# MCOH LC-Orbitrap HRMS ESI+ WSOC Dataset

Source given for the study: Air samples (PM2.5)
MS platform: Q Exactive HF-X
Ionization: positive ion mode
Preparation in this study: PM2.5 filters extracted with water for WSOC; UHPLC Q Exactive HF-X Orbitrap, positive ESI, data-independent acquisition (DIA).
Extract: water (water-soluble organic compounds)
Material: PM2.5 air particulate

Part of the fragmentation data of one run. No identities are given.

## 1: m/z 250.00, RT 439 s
<peaks>
- 53.0389 (13)
- 55.0545 (13)
- 59.0606 (100)
- 63.9287 (22)
- 65.0387 (18)
- 65.9256 (23)
- 67.9244 (17)
- 79.0590 (14)
- 91.0594 (25)
- 93.0741 (17)
- 95.0534 (14)
- 96.0487 (11)
- 98.9786 (12)
- 100.1154 (12)
- 102.0936 (13)
- 105.0459 (10)
- 107.0503 (10)
- 116.9858 (11)
- 121.0647 (10)
- 128.0705 (27)
- 139.9684 (17)
- 141.9653 (15)
- 143.9641 (11)
- 149.9719 (14)
- 157.9789 (15)
- 159.9758 (13)
- 165.0545 (11)
- 210.1488 (10)
</peaks>

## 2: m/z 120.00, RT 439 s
<peaks>
- 53.0389 (5)
- 55.0545 (100)
- 56.0497 (8)
- 56.0578 (4)
- 58.0290 (6)
- 58.0654 (28)
- 59.0606 (5)
- 59.0732 (19)
- 60.0446 (79)
- 63.9287 (12)
- 65.9256 (7)
- 67.0543 (5)
- 67.9244 (4)
- 70.0652 (9)
- 79.0590 (6)
- 83.0679 (5)
- 83.0930 (20)
- 84.0874 (6)
- 91.0594 (5)
- 95.0646 (4)
- 96.0487 (9)
- 96.0725 (4)
- 97.0793 (7)
- 100.0790 (11)
- 109.0760 (5)
- 110.0838 (4)
- 111.0916 (11)
- 118.0862 (16)
</peaks>

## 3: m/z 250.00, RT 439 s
<peaks>
- 53.0389 (12)
- 55.0545 (11)
- 59.0606 (100)
- 63.9287 (19)
- 65.0387 (15)
- 65.9256 (19)
- 67.9244 (14)
- 79.0590 (13)
- 83.0930 (10)
- 91.0594 (22)
- 93.0741 (14)
- 95.0534 (13)
- 96.0487 (11)
- 98.9787 (10)
- 100.1154 (14)
- 102.0937 (14)
- 107.0504 (11)
- 115.0542 (9)
- 116.9859 (10)
- 128.0705 (25)
- 139.9684 (14)
- 141.9653 (14)
- 143.9641 (9)
- 149.9719 (13)
- 157.9790 (14)
- 159.9758 (13)
- 165.0546 (9)
- 210.1488 (10)
</peaks>

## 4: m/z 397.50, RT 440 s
<peaks>
- 53.0389 (2)
- 55.0182 (2)
- 55.0545 (5)
- 56.9651 (2)
- 57.0701 (2)
- 58.0654 (2)
- 59.0606 (100)
- 60.0640 (2)
- 62.9292 (2)
- 65.0387 (2)
- 67.0543 (2)
- 71.0856 (2)
- 79.0590 (3)
- 81.0772 (2)
- 83.0930 (4)
- 84.0875 (2)
- 91.0594 (4)
- 95.0535 (2)
- 98.9787 (2)
- 100.1155 (23)
- 101.1177 (2)
- 102.0937 (3)
- 105.0711 (2)
- 115.0542 (2)
- 149.0234 (2)
- 162.0760 (4)
- 202.1073 (10)
- 302.1959 (8)
</peaks>

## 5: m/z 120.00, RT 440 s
<peaks>
- 53.0025 (4)
- 53.0389 (5)
- 55.0545 (100)
- 56.0497 (7)
- 56.0578 (5)
- 58.0290 (4)
- 58.0654 (28)
- 59.0606 (5)
- 59.0732 (17)
- 60.0446 (69)
- 62.9292 (5)
- 63.9287 (9)
- 65.9256 (5)
- 67.0543 (4)
- 70.0651 (9)
- 79.0590 (5)
- 83.0930 (20)
- 84.0874 (6)
- 91.0593 (4)
- 95.0646 (4)
- 96.0487 (7)
- 96.0725 (5)
- 97.0793 (6)
- 100.0790 (11)
- 109.0760 (4)
- 110.0838 (5)
- 111.0916 (9)
- 118.0862 (16)
</peaks>

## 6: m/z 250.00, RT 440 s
<peaks>
- 53.0389 (13)
- 55.0545 (14)
- 58.0654 (10)
- 59.0606 (100)
- 62.9292 (10)
- 63.9287 (22)
- 65.0387 (18)
- 65.9256 (23)
- 67.9244 (16)
- 79.0590 (13)
- 91.0594 (25)
- 93.0741 (14)
- 95.0534 (16)
- 96.0487 (13)
- 98.9787 (11)
- 100.1154 (14)
- 102.0936 (12)
- 107.0503 (11)
- 115.0542 (10)
- 116.9859 (11)
- 128.0705 (23)
- 139.9684 (14)
- 141.9653 (14)
- 143.9641 (10)
- 149.9719 (12)
- 157.9789 (13)
- 159.9758 (13)
- 210.1488 (10)
</peaks>

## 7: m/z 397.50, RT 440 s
<peaks>
- 53.0389 (1)
- 55.0182 (2)
- 55.0545 (5)
- 57.0701 (2)
- 58.0654 (2)
- 59.0606 (100)
- 60.0639 (2)
- 62.9292 (2)
- 65.0387 (2)
- 67.0543 (2)
- 71.0856 (2)
- 79.0590 (3)
- 81.0772 (2)
- 83.0930 (4)
- 84.0874 (2)
- 91.0594 (3)
- 95.0534 (2)
- 98.9787 (1)
- 99.0474 (2)
- 100.1154 (25)
- 101.0620 (2)
- 101.1177 (2)
- 102.0937 (3)
- 115.0542 (2)
- 149.0234 (2)
- 162.0760 (4)
- 202.1073 (12)
- 302.1960 (9)
</peaks>

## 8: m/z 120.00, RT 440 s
<peaks>
- 53.0025 (4)
- 55.0545 (100)
- 56.0497 (6)
- 56.0578 (5)
- 58.0290 (4)
- 58.0653 (27)
- 59.0606 (4)
- 59.0732 (19)
- 60.0446 (57)
- 63.9287 (9)
- 65.9256 (5)
- 68.0495 (4)
- 70.0652 (8)
- 79.0590 (5)
- 81.0772 (4)
- 83.0678 (5)
- 83.0930 (20)
- 84.0874 (6)
- 91.0593 (5)
- 95.0646 (4)
- 96.0487 (7)
- 96.0725 (4)
- 97.0793 (6)
- 100.0790 (9)
- 109.0760 (5)
- 110.0837 (4)
- 111.0916 (9)
- 118.0861 (16)
</peaks>

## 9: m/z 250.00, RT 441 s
<peaks>
- 53.0389 (12)
- 55.0545 (12)
- 59.0606 (100)
- 63.9287 (18)
- 65.0387 (14)
- 65.9256 (20)
- 67.9244 (14)
- 79.0590 (14)
- 91.0594 (22)
- 93.0741 (13)
- 95.0534 (13)
- 96.0487 (13)
- 98.9787 (9)
- 100.1154 (18)
- 102.0937 (12)
- 105.0459 (9)
- 107.0503 (12)
- 115.0542 (9)
- 116.9859 (11)
- 128.0705 (23)
- 139.9684 (13)
- 141.9654 (13)
- 143.9642 (10)
- 149.9719 (12)
- 157.9790 (12)
- 159.9758 (12)
- 165.0546 (9)
- 210.1488 (10)
</peaks>

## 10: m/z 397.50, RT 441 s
<peaks>
- 53.0389 (2)
- 55.0182 (3)
- 55.0545 (7)
- 57.0701 (2)
- 59.0606 (100)
- 60.0640 (2)
- 62.9292 (2)
- 65.0387 (2)
- 67.0543 (2)
- 71.0856 (2)
- 79.0590 (3)
- 81.0772 (2)
- 83.0930 (5)
- 84.0874 (2)
- 91.0594 (4)
- 95.0534 (2)
- 98.9787 (2)
- 99.0474 (2)
- 100.1154 (26)
- 101.0620 (2)
- 101.1177 (2)
- 102.0937 (2)
- 115.0543 (2)
- 123.1168 (2)
- 149.0234 (3)
- 162.0760 (5)
- 202.1073 (13)
- 302.1960 (9)
</peaks>

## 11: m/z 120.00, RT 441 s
<peaks>
- 53.0025 (4)
- 53.0389 (4)
- 55.0545 (100)
- 56.0498 (6)
- 56.0578 (5)
- 58.0290 (4)
- 58.0654 (25)
- 59.0606 (4)
- 59.0732 (18)
- 60.0446 (57)
- 63.9287 (8)
- 65.9256 (4)
- 70.0652 (7)
- 79.0590 (4)
- 81.0772 (3)
- 83.0679 (4)
- 83.0930 (21)
- 84.0875 (5)
- 91.0594 (5)
- 95.0647 (3)
- 96.0487 (6)
- 96.0725 (3)
- 97.0793 (5)
- 100.0790 (8)
- 109.0760 (4)
- 110.0838 (3)
- 111.0916 (7)
- 118.0862 (13)
</peaks>

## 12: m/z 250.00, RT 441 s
<peaks>
- 53.0389 (13)
- 55.0545 (13)
- 58.0654 (9)
- 59.0606 (100)
- 63.9287 (21)
- 65.0387 (16)
- 65.9256 (23)
- 67.9244 (16)
- 79.0590 (13)
- 81.0772 (9)
- 83.0930 (9)
- 91.0594 (23)
- 93.0741 (13)
- 95.0534 (14)
- 96.0487 (11)
- 98.9787 (9)
- 100.1154 (17)
- 102.0937 (10)
- 105.0459 (9)
- 107.0503 (12)
- 116.9859 (10)
- 128.0705 (18)
- 139.9684 (14)
- 141.9653 (13)
- 143.9641 (9)
- 149.9719 (12)
- 157.9790 (12)
- 159.9758 (12)
</peaks>
